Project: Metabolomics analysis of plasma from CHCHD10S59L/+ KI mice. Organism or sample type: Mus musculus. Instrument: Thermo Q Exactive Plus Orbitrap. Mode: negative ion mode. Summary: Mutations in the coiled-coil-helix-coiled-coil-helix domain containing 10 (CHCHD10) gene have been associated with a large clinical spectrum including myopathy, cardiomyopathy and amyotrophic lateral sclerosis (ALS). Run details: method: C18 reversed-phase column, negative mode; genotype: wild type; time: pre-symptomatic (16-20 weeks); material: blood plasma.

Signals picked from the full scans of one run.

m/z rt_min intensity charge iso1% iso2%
129.018 1.40 1.2e6 - - -
342.000 1.41 7.7e6 1 14 -
343.995 1.42 1.2e8 1 11 -
637.090 1.42 4.0e6 - - -
340.001 1.42 1.5e6 - - -
661.098 1.42 1.3e6 1 27 -
634.091 1.42 1.0e6 - - -
638.148 1.42 3.1e6 - - -
346.056 1.45 3.7e6 - - -
688.998 1.46 3.0e6 - - -
180.066 1.47 3.1e6 1 10 -
166.017 1.49 1.9e6 - - -
313.066 1.49 1.4e6 - - -
144.923 1.49 1.3e6 - - -
115.920 1.50 1.0e7 - - -
345.964 1.50 9.8e5 - - -
134.894 1.50 3.9e6 - - -
96.968 1.50 1.5e6 - - -
645.089 1.50 1.2e6 - - -
136.891 1.50 1.2e6 - - -
347.004 1.51 1.7e6 - - -
233.078 1.51 4.0e6 1 12 2
352.997 1.54 7.8e6 1 12 52
356.993 1.54 2.6e6 - - -
145.013 1.55 1.1e6 - - -
144.923 1.57 1.3e6 - - -
288.121 1.57 1.3e6 1 13 -
115.003 1.58 2.1e6 1 5 -
229.047 1.59 1.5e6 1 9 -
235.926 1.59 1.7e6 - - -
207.931 1.59 1.2e6 - - -
115.003 1.60 2.2e6 - - -
128.034 1.60 1.3e7 1 5 -
170.832 1.60 1.2e6 - - -
227.960 1.60 9.7e5 - - -
151.025 1.61 6.7e6 1 5 -
353.011 1.61 1.5e6 1 17 -
370.008 1.63 1.2e6 - - -
73.028 1.65 1.2e7 1 4 -
216.944 1.65 9.6e6 - - -
117.018 1.65 1.5e8 1 5 1
99.008 1.65 3.3e6 - - -
257.028 1.66 2.6e6 - - -
273.002 1.66 1.0e6 - - -
287.958 1.66 6.7e6 1 8 2
277.861 1.67 2.4e6 - - -
279.858 1.67 2.3e6 1 7 30
267.899 1.69 1.2e6 - - -
369.006 1.69 8.1e6 - - -
261.942 1.69 2.0e6 1 7 -
285.990 1.74 2.3e6 - - -
68.994 1.74 9.7e5 - - -
188.056 1.77 2.9e6 1 9 -
426.023 1.79 1.1e6 - - -
290.089 1.80 9.7e5 - - -
197.808 1.82 1.0e6 - - -
279.039 1.85 2.4e6 1 12 33
243.062 1.86 1.9e7 1 11 1
289.068 1.86 4.0e6 1 11 -
387.985 1.86 1.2e6 1 13 -
341.030 1.86 1.1e6 1 9 6
103.039 1.92 1.3e7 1 4 1
247.963 1.92 2.8e6 - - -
253.919 1.92 9.5e5 - - -
227.905 1.92 1.2e6 1 4 60
611.145 1.99 9.5e6 1 24 -
103.039 2.06 7.1e6 1 4 1
247.963 2.06 1.7e6 1 7 -
347.040 2.15 1.3e6 1 12 -
161.045 2.22 1.6e6 - - -
241.883 2.24 2.0e6 1 2 -
197.808 2.24 1.0e6 - - -
103.039 2.31 1.4e7 1 4 -
96.959 2.35 4.0e7 - - -
98.955 2.41 2.0e6 - - -
130.086 2.52 9.7e5 1 9 -
292.141 2.54 1.3e6 1 14 3
173.008 2.78 1.1e6 - - -
131.034 2.93 6.5e6 1 5 -
267.074 2.94 9.9e5 1 13 5
164.071 3.36 5.3e6 1 10 1
207.931 3.50 3.1e6 - - -
235.926 4.35 4.2e6 - - -
144.066 4.45 2.6e6 1 8 1
283.069 4.52 8.9e6 1 10 2
117.055 4.72 9.4e5 1 6 -
326.125 5.00 1.9e6 1 17 3
203.082 5.26 1.2e7 1 12 1
271.071 5.26 1.6e6 1 12 -
249.063 5.28 1.3e6 1 10 -
194.046 5.32 2.4e6 1 10 -
291.084 5.35 1.2e6 - - -
301.057 5.38 1.4e6 1 12 3
117.055 5.44 1.5e6 - - -
291.084 5.48 2.8e6 1 11 -
168.836 5.63 1.1e6 - - -
158.081 5.63 9.8e5 1 7 -
218.103 5.65 9.3e6 1 10 1
170.833 5.65 1.6e6 - - -
202.108 5.76 1.2e6 1 10 -
144.066 5.81 1.2e6 1 7 -
137.023 5.95 3.1e6 1 8 -
291.084 5.98 1.1e6 - - -
181.050 6.03 4.1e6 1 9 1
291.084 6.26 1.1e6 1 10 -
145.050 6.27 6.2e6 1 7 -
259.130 6.49 2.1e6 1 11 1
158.081 6.57 1.5e6 1 8 -
138.055 6.77 6.3e6 1 7 1
121.028 6.90 2.5e6 1 8 -
293.115 6.94 1.2e6 1 16 -
158.081 7.01 5.4e6 1 8 1
188.986 7.04 3.0e6 - - -
178.050 7.11 4.1e6 - - -
200.092 7.13 1.5e6 1 11 -
172.097 7.30 1.5e7 1 9 1
240.085 7.30 1.1e6 1 9 -
230.997 7.48 1.8e6 1 9 4
159.065 7.55 4.3e6 1 8 1
327.073 7.76 2.4e6 1 16 3
158.081 7.89 1.4e6 1 7 -
172.991 7.91 2.1e6 - - -
226.108 7.93 1.5e6 1 12 -
290.173 8.08 4.5e6 1 12 1
276.157 8.09 1.0e6 1 12 -
280.144 8.09 9.6e5 1 13 31
158.081 8.11 2.8e6 1 9 -
212.002 8.16 1.4e7 1 8 4
144.923 8.27 1.1e6 - - -
293.118 8.28 4.9e6 1 13 4
192.066 8.52 2.1e6 1 10 -
172.097 8.54 4.0e6 1 9 -
99.925 8.59 1.1e6 - - -
204.066 8.63 1.4e6 1 16 -
125.096 8.63 5.4e6 1 9 -
373.235 8.63 3.1e6 1 22 3
244.072 8.63 2.0e6 1 10 35
187.110 8.63 1.5e6 - - -
457.188 8.63 9.7e5 1 25 -
186.113 8.64 4.5e8 1 10 1
286.039 8.64 6.0e6 1 11 5
316.072 8.64 1.6e6 1 15 -
331.037 8.64 1.1e6 1 19 -
254.101 8.64 2.7e7 1 12 1
395.217 8.64 7.6e6 1 19 5
322.089 8.64 2.4e6 1 15 -
68.994 8.64 1.7e6 - - -
463.205 8.64 1.6e6 1 26 -
222.090 8.64 1.5e6 1 10 36
208.095 8.65 1.8e6 1 11 -
377.042 8.65 1.1e6 - - -
99.924 8.66 9.9e5 - - -
145.050 8.67 1.4e6 - - -
224.056 8.68 1.0e6 1 17 -
214.108 8.69 1.2e6 - - -
144.045 8.70 2.4e6 - - -
144.923 8.72 1.2e6 - - -
221.947 8.74 2.2e6 - - -
343.995 8.74 2.9e6 1 10 -
68.994 8.74 1.8e6 - - -
172.097 8.76 1.1e6 1 8 -
314.173 8.78 9.8e5 - - -
300.157 8.78 1.4e6 1 15 -
426.191 8.79 2.8e6 1 18 3
245.013 8.82 6.3e6 - - -
129.055 8.82 2.0e6 1 8 -
247.119 8.82 1.8e6 1 11 -
273.008 8.83 1.0e6 - - -
226.108 8.84 1.5e6 1 12 -
206.082 8.84 1.3e6 1 13 -
488.227 8.88 1.3e6 1 21 5
263.052 8.90 2.4e6 - - -
369.154 8.90 1.4e6 1 21 -
173.081 8.90 1.0e8 1 9 1
111.080 8.90 3.7e6 1 9 -
195.063 8.91 1.7e7 1 8 -
257.035 8.91 1.8e6 - - -
391.136 8.91 1.0e6 1 18 -
359.125 8.91 1.1e6 1 21 -
172.097 8.92 1.6e6 - - -
202.108 9.00 2.0e6 1 10 -
157.086 9.01 2.3e6 - - -
210.113 9.04 1.0e6 1 12 -
129.055 9.09 2.1e6 1 7 -
144.923 9.09 1.3e6 - - -
171.066 9.10 2.1e6 1 9 -
347.135 9.17 9.8e5 1 17 4
236.093 9.20 1.4e6 1 14 -
186.113 9.30 1.2e6 - - -
241.108 9.35 5.1e6 1 13 1
263.091 9.35 9.8e5 1 13 -
214.145 9.37 1.1e6 1 14 -
417.120 9.37 1.1e6 1 23 -
246.992 9.37 6.5e6 1 9 4
240.124 9.37 1.6e6 1 13 -
217.108 9.38 1.6e6 1 12 -
200.129 9.45 7.7e6 1 10 -
401.230 9.46 9.8e5 1 23 -
137.023 9.50 2.6e6 1 8 -
261.135 9.51 2.5e6 1 13 2
